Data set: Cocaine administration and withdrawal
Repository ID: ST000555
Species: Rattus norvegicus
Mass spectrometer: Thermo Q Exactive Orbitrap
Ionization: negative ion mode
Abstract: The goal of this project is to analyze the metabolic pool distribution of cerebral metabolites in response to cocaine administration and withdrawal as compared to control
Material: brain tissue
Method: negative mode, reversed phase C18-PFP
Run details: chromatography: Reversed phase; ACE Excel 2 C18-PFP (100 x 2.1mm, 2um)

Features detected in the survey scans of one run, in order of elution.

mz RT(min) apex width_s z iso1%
415.3 5.36 3.6e4 2 - -
671.5 5.36 3.2e4 2 - -
184.2 5.36 2.5e4 3 - -
323.3 5.36 1.8e4 4 - -
892.6 5.36 1.4e4 3 - -
988.3 5.37 2.9e4 2 - -
938.1 5.37 1.5e4 2 - -
499.5 5.37 4.3e4 3 - -
707.1 5.37 2.5e4 2 - -
773.4 5.37 2.3e4 2 - -
439.2 5.37 1.3e4 3 - -
518.4 5.38 4.3e4 3 - -
343.4 5.38 4.3e4 2 - -
761.2 5.38 4.2e4 2 - -
334.4 5.38 3.5e4 3 - -
891.4 5.38 2.3e4 7 - -
678.9 5.38 1.7e4 3 - -
689.8 5.38 1.4e4 3 - -
935.6 5.39 1.3e4 4 - -
337.2 5.39 3.1e4 3 - -
719.6 5.39 2.5e4 3 - -
121.1 5.39 1.9e4 4 - -
648.6 5.40 4.2e4 2 - -
359.4 5.40 2.2e4 3 - -
485.5 5.41 1.7e4 1 - -
872.6 5.41 3.4e4 4 - -
925.7 5.42 3.8e4 3 - -
836.4 5.42 2.4e4 3 - -
213.3 5.42 2.4e4 3 - -
91.1 5.43 3.8e4 2 - -
971.7 5.43 3.6e4 3 - -
651.0 5.43 3.1e4 3 - -
319.5 5.43 3.1e4 2 - -
687.5 5.45 3.4e4 3 - -
373.3 5.45 3.1e4 4 - -
997.0 5.45 3.0e4 2 - -
321.0 5.46 3.0e4 3 - -
846.7 5.46 2.2e4 2 - -
761.6 5.47 4.2e4 4 - -
919.3 5.47 4.1e4 3 - -
427.2 5.47 3.6e4 3 - -
791.7 5.47 3.4e4 3 - -
575.2 5.47 2.1e4 2 - -
335.2 5.47 3.7e4 3 - -
873.9 5.48 4.4e4 2 - -
532.3 5.48 1.9e4 1 - -
522.2 5.49 3.6e4 2 - -
513.4 5.49 2.7e4 3 - -
524.5 5.49 2.5e4 2 - -
129.0 5.49 1.9e4 5 - -
956.6 5.49 1.8e4 3 - -
684.7 5.49 1.7e4 2 - -
404.4 5.49 1.4e4 2 - -
101.0 5.49 1.2e4 3 - -
179.3 5.49 7.2e3 2 - -
415.1 5.49 4.0e4 2 - -
646.6 5.49 3.0e4 5 - -
409.4 5.49 2.2e4 2 - -
958.7 5.49 2.2e4 3 1 73
701.5 5.49 1.7e4 2 - -
435.4 5.49 1.7e4 5 - -
968.4 5.49 1.6e4 3 - -
157.2 5.49 1.4e4 2 - -
173.0 5.49 1.4e4 4 - -
678.9 5.49 8.0e3 2 - -
951.0 5.50 3.5e4 3 - -
199.1 5.50 1.6e4 4 - -
865.1 5.50 1.2e4 2 - -
912.5 5.50 9.8e3 4 - -
555.9 5.51 3.7e4 2 - -
590.2 5.51 3.0e4 2 - -
923.4 5.51 2.6e4 3 1 87
895.5 5.51 2.0e4 2 - -
383.1 5.51 1.9e4 3 - -
508.2 5.51 1.9e4 3 - -
537.4 5.51 1.7e4 2 - -
966.6 5.51 1.7e4 2 - -
360.5 5.51 1.5e4 5 - -
805.6 5.51 1.5e4 2 - -
515.5 5.51 1.4e4 3 - -
221.1 5.51 1.2e4 3 - -
920.1 5.51 1.0e4 4 - -
863.4 5.51 4.3e4 2 - -
447.4 5.51 3.3e4 1 - -
914.4 5.51 3.0e4 4 - -
716.5 5.51 2.8e4 1 - -
184.0 5.51 2.4e4 1 - -
523.1 5.51 2.3e4 2 - -
658.7 5.51 2.2e4 3 - -
375.2 5.51 1.6e4 2 - -
89.0 5.51 1.6e4 6 - -
239.3 5.51 1.3e4 2 - -
941.8 5.51 1.2e4 3 - -
774.6 5.51 1.1e4 5 - -
387.3 5.51 8.8e3 3 - -
420.9 5.51 8.7e3 2 - -
711.7 5.51 7.4e3 3 - -
936.2 5.51 7.4e3 3 - -
822.6 5.51 5.8e3 2 - -
353.1 5.52 4.4e4 3 - -
576.2 5.52 3.1e4 3 - -
850.7 5.52 2.5e4 3 - -
918.6 5.52 2.3e4 2 - -
849.5 5.52 2.1e4 3 - -
675.7 5.52 2.1e4 5 - -
956.0 5.52 1.8e4 5 - -
672.9 5.52 1.7e4 2 - -
742.5 5.52 1.5e4 3 - -
265.3 5.52 1.3e4 2 - -
657.2 5.52 1.3e4 4 - -
947.7 5.52 1.3e4 2 - -
906.5 5.52 1.1e4 2 - -
487.3 5.52 1.0e4 4 - -
618.7 5.52 1.0e4 3 - -
242.3 5.52 1.0e4 5 - -
927.9 5.52 9.5e3 3 - -
655.6 5.52 9.1e3 2 - -
167.1 5.52 8.7e3 3 - -
868.4 5.52 8.4e3 2 - -
215.1 5.52 7.8e3 3 - -
803.3 5.52 7.1e3 2 - -
349.4 5.53 3.4e4 2 1 31
903.3 5.53 3.3e4 7 - -
890.1 5.53 3.1e4 6 1 78
886.5 5.53 2.2e4 2 - -
899.3 5.53 2.0e4 3 - -
372.2 5.53 1.7e4 2 - -
639.2 5.53 1.1e4 3 - -
397.6 5.53 1.1e4 3 - -
982.2 5.53 9.7e3 4 - -
720.7 5.53 7.3e3 3 - -
382.2 5.53 2.3e4 2 - -
893.5 5.53 1.9e4 2 - -
699.2 5.53 1.7e4 2 - -
819.9 5.53 1.5e4 2 - -
951.6 5.53 1.4e4 5 - -
622.6 5.53 1.2e4 2 - -
169.1 5.53 1.1e4 2 - -
313.3 5.53 9.3e3 4 - -
556.8 5.53 9.1e3 3 - -
608.1 5.53 8.5e3 4 - -
949.5 5.53 8.1e3 3 - -
397.1 5.53 6.9e3 4 - -
437.4 5.53 5.6e3 3 - -
915.1 5.54 3.2e4 2 - -
701.8 5.54 1.4e4 2 - -
113.0 5.54 1.3e4 3 - -
812.8 5.54 9.3e3 4 1 79
737.6 5.54 9.0e3 5 - -
629.3 5.54 7.8e3 2 - -
151.1 5.54 7.1e3 3 - -
674.7 5.55 4.1e4 4 - -
605.8 5.55 3.6e4 2 - -
464.2 5.55 2.1e4 2 - -
855.3 5.55 1.4e4 4 - -
728.6 5.55 1.1e4 2 - -
394.7 5.55 1.0e4 3 - -
987.5 5.55 1.0e4 2 - -
621.4 5.55 7.0e3 2 - -
471.3 5.55 6.9e3 2 - -
555.3 5.55 6.3e3 2 - -
584.7 5.55 6.1e3 3 - -
137.1 5.55 6.0e3 4 - -
583.2 5.55 2.0e4 5 - -
633.7 5.55 1.9e4 2 - -
798.0 5.55 1.9e4 2 - -
836.5 5.55 1.6e4 2 1 83
669.1 5.55 1.5e4 1 - -
917.1 5.55 1.4e4 3 - -
562.5 5.55 1.4e4 2 - -
883.9 5.55 1.3e4 3 - -
980.6 5.55 1.1e4 5 - -
643.5 5.55 1.1e4 2 - -
654.6 5.55 1.0e4 3 - -
691.9 5.55 6.5e3 4 - -
767.6 5.55 6.1e3 3 - -
736.5 5.56 3.7e4 3 - -
592.1 5.56 2.9e4 2 - -
689.6 5.56 1.4e4 8 - -
940.9 5.56 1.1e4 4 - -
856.9 5.56 1.0e4 2 - -
207.2 5.56 9.5e3 1 - -
554.4 5.56 9.5e3 2 - -
912.2 5.56 9.0e3 4 - -
664.5 5.56 3.6e4 3 - -
394.3 5.56 3.2e4 2 - -
659.3 5.56 3.2e4 2 - -
677.5 5.56 2.9e4 2 - -
999.5 5.56 2.7e4 2 - -
325.3 5.56 2.5e4 6 - -
650.9 5.56 2.4e4 3 - -
460.8 5.56 2.2e4 2 - -
894.5 5.56 2.2e4 3 - -
687.4 5.56 2.2e4 2 1 57
861.7 5.56 2.1e4 3 - -
754.5 5.56 1.6e4 5 - -
390.3 5.56 1.5e4 2 - -
882.4 5.56 1.5e4 2 - -
580.2 5.56 1.3e4 3 - -
710.8 5.56 1.1e4 4 - -
433.6 5.56 1.1e4 2 - -
932.9 5.56 1.1e4 2 - -
625.4 5.56 1.0e4 4 - -
612.5 5.56 8.3e3 3 - -
341.2 5.57 4.1e4 3 - -
353.4 5.57 3.9e4 2 - -
955.1 5.57 3.4e4 3 1 85
649.6 5.57 3.4e4 15 - -
975.6 5.57 3.3e4 2 - -
838.9 5.57 3.0e4 3 - -
718.4 5.57 3.0e4 5 - -
430.3 5.57 2.9e4 2 - -
722.6 5.57 2.1e4 2 - -
508.5 5.57 2.1e4 2 - -
439.3 5.57 1.8e4 3 - -
892.6 5.57 1.7e4 2 - -
927.4 5.57 1.5e4 3 - -
920.7 5.57 1.5e4 4 - -
352.4 5.57 1.5e4 4 - -
703.8 5.57 1.3e4 6 - -
201.2 5.57 9.3e3 5 - -
85.0 5.57 8.9e3 5 - -
581.8 5.58 4.0e4 2 - -
775.8 5.58 3.5e4 4 - -
481.4 5.58 3.5e4 3 - -
665.4 5.58 3.0e4 2 - -
658.0 5.58 2.9e4 3 - -
402.4 5.58 2.9e4 2 - -
509.2 5.58 2.8e4 2 - -
764.1 5.58 2.7e4 3 1 67
534.5 5.58 1.9e4 3 - -
157.1 5.58 1.9e4 10 - -
994.6 5.58 1.8e4 4 - -
961.5 5.58 1.5e4 3 - -
514.6 5.58 1.4e4 3 - -
681.6 5.58 1.4e4 4 - -
886.7 5.58 1.2e4 4 - -
852.5 5.58 1.1e4 2 - -
680.7 5.58 1.0e4 4 - -
893.2 5.58 9.5e3 5 - -
663.4 5.58 3.9e4 4 - -
395.5 5.58 3.8e4 4 - -
761.6 5.58 3.7e4 4 - -
351.4 5.58 3.3e4 4 - -
782.3 5.58 3.1e4 2 - -
389.1 5.58 2.6e4 4 - -
401.4 5.58 2.5e4 4 - -
94.9 5.58 2.5e4 2 - -
919.4 5.58 2.4e4 2 - -
361.4 5.58 2.3e4 5 - -
666.2 5.58 2.2e4 4 - -
605.1 5.58 2.2e4 3 - -
143.0 5.58 2.0e4 4 - -
842.7 5.58 1.9e4 4 - -
841.6 5.58 1.7e4 4 - -
685.1 5.58 1.5e4 3 - -
778.3 5.58 1.4e4 3 - -
721.9 5.58 1.3e4 4 - -
87.1 5.58 1.1e4 5 - -
337.2 5.59 3.6e4 2 - -
929.5 5.59 3.3e4 2 - -
563.9 5.59 3.2e4 3 - -
553.9 5.59 2.8e4 2 - -
700.7 5.59 2.5e4 4 1 72
655.9 5.59 2.3e4 3 - -
427.5 5.59 2.2e4 4 1 33
405.5 5.59 1.9e4 4 - -
171.1 5.59 1.6e4 2 - -
473.4 5.60 4.1e4 3 - -
869.9 5.60 3.8e4 2 - -
453.3 5.60 3.0e4 2 - -
382.0 5.60 2.8e4 2 - -
550.5 5.60 2.7e4 3 - -
647.6 5.60 2.7e4 2 - -
872.3 5.60 2.6e4 4 - -
213.2 5.60 2.4e4 3 - -
738.5 5.60 1.8e4 4 - -
161.0 5.60 1.4e4 3 - -
505.5 5.60 1.2e4 2 - -
428.1 5.60 9.3e3 4 - -
897.2 5.61 4.3e4 6 1 65
231.1 5.61 3.7e4 3 - -
538.8 5.61 3.1e4 3 - -
267.5 5.61 2.8e4 4 - -
637.7 5.61 2.7e4 2 - -
714.4 5.61 2.7e4 2 - -
606.4 5.61 2.5e4 3 - -
383.5 5.61 2.5e4 4 - -
461.3 5.61 2.4e4 2 - -
947.2 5.61 2.2e4 2 - -
677.9 5.61 2.1e4 2 - -
958.6 5.61 2.0e4 2 - -
673.1 5.61 1.9e4 4 - -
167.1 5.61 1.9e4 1 - -
791.6 5.61 1.7e4 5 - -
465.4 5.61 1.6e4 5 - -
197.2 5.61 1.3e4 5 - -
265.2 5.61 9.2e3 3 - -
760.6 5.61 3.4e4 13 - -
789.5 5.61 2.8e4 5 - -
921.1 5.61 2.8e4 1 1 44
562.6 5.61 2.7e4 2 - -
837.3 5.61 2.6e4 1 - -
688.1 5.61 2.5e4 4 - -
945.2 5.61 2.5e4 4 - -
668.3 5.61 2.1e4 2 - -
731.6 5.61 1.7e4 4 - -
932.1 5.61 1.5e4 4 - -
491.3 5.61 1.4e4 1 - -
322.4 5.61 1.3e4 4 - -
967.7 5.61 9.7e3 5 - -
155.1 5.61 7.5e3 2 - -
883.6 5.62 3.1e4 7 - -
347.4 5.62 3.0e4 9 - -
225.3 5.62 2.5e4 4 - -
882.2 5.62 2.3e4 1 - -
940.2 5.62 1.7e4 4 - -
848.5 5.62 1.6e4 2 - -
691.7 5.62 1.6e4 3 - -
185.1 5.62 1.5e4 6 - -
871.4 5.62 1.5e4 2 - -
807.2 5.62 1.0e4 6 - -
942.5 5.62 1.0e4 4 - -
631.3 5.62 8.9e3 4 - -
92.9 5.62 8.1e3 4 - -
515.2 5.62 6.0e3 2 - -
662.6 5.62 2.7e4 11 - -
924.4 5.62 2.1e4 4 - -
808.1 5.62 1.3e4 2 - -
927.7 5.62 1.1e4 7 - -
462.4 5.62 8.0e3 4 - -
855.5 5.62 7.9e3 5 - -
817.0 5.62 6.8e3 3 - -
923.9 5.63 2.2e4 4 - -
859.4 5.63 2.2e4 4 - -
796.5 5.63 2.1e4 2 - -
918.3 5.63 1.4e4 3 - -
984.2 5.63 1.0e4 4 - -
732.6 5.63 9.0e3 4 - -
369.9 5.63 6.2e3 4 - -
915.2 5.64 2.9e4 3 - -
502.4 5.64 2.5e4 2 1 46
627.3 5.64 1.6e4 5 - -
993.8 5.64 1.3e4 4 - -
967.3 5.64 1.2e4 5 - -
970.4 5.64 1.0e4 2 - -
702.6 5.64 9.6e3 3 - -
827.4 5.64 7.8e3 6 - -
734.4 5.64 7.6e3 5 - -
755.7 5.64 6.0e3 5 - -
392.4 5.64 3.6e4 4 - -
584.1 5.64 2.9e4 3 - -
945.6 5.64 2.5e4 2 - -
349.1 5.64 2.4e4 3 - -
667.5 5.64 1.9e4 2 - -
784.6 5.64 1.8e4 3 1 48
797.1 5.64 1.6e4 7 1 80
773.6 5.64 1.4e4 5 - -
367.3 5.64 1.4e4 3 - -
993.3 5.64 1.2e4 6 - -
772.1 5.64 1.1e4 3 - -
498.6 5.64 1.0e4 4 - -
925.3 5.64 9.9e3 7 - -
629.6 5.64 9.0e3 4 - -
804.2 5.64 8.5e3 3 - -
683.1 5.64 7.9e3 5 - -
653.4 5.64 7.2e3 4 - -
681.2 5.64 6.9e3 4 - -
419.5 5.64 6.0e3 2 - -
620.6 5.64 6.0e3 4 - -
854.4 5.64 5.6e3 8 - -
289.3 5.65 4.3e4 2 - -
958.1 5.65 3.1e4 2 - -
957.0 5.65 2.7e4 2 - -
348.6 5.65 2.5e4 3 - -
544.0 5.65 2.1e4 2 - -
980.5 5.65 2.1e4 2 - -
585.1 5.65 2.0e4 2 - -
271.3 5.65 1.8e4 2 - -
799.1 5.65 1.4e4 3 - -
113.0 5.65 1.4e4 4 - -
912.3 5.65 1.4e4 3 - -
548.3 5.65 1.0e4 3 - -
985.6 5.65 7.7e3 4 - -
608.1 5.65 7.7e3 3 - -
165.2 5.65 6.0e3 3 - -
357.3 5.65 5.7e3 2 - -
972.3 5.66 2.2e4 2 1 84
978.0 5.66 1.8e4 3 - -
393.7 5.66 1.2e4 5 - -
381.4 5.66 1.1e4 3 - -
838.4 5.66 1.0e4 3 1 68
307.3 5.66 8.2e3 4 - -
826.4 5.66 8.0e3 3 - -
639.7 5.66 8.0e3 4 - -
911.5 5.66 7.9e3 6 - -
719.8 5.66 7.6e3 5 - -
699.7 5.66 6.6e3 3 - -
163.1 5.66 6.4e3 4 - -
538.3 5.67 3.4e4 3 1 37
